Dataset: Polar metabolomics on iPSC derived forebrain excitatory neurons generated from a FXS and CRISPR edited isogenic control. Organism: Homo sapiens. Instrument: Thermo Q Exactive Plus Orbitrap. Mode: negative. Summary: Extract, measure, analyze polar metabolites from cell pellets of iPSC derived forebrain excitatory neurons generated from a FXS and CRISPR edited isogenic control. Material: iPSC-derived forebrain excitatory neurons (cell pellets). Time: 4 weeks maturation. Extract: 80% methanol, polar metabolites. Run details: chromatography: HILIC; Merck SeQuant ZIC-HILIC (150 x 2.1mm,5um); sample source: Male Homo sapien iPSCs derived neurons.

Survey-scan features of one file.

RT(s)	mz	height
894	131.035	1.0e6
894	118.040	5.7e5
894	121.051	5.2e5
903	91.029	4.9e5
904	93.033	4.4e5
905	83.024	7.1e5
905	134.046	3.4e5
910	91.029	5.5e5
910	93.033	4.2e5
919	83.024	1.0e6
920	93.033	4.4e5
926	136.051	5.8e5
926	121.051	5.4e5
929	91.029	6.1e5
929	93.033	4.5e5
929	111.019	3.1e5
935	83.024	4.7e5
937	93.033	4.5e5
939	83.024	6.6e5
939	78.958	4.5e5
942	134.046	3.4e5
945	91.029	5.0e5
946	121.051	5.4e5
948	83.024	7.9e5
948	93.033	4.2e5
948	82.028	3.7e5
952	93.033	4.3e5
955	91.029	5.3e5
961	78.958	4.0e5
968	91.029	5.8e5
968	134.046	3.2e5
977	83.024	9.7e5
977	134.035	6.3e5
977	92.024	5.2e5
977	134.046	3.7e5
980	93.033	4.7e5
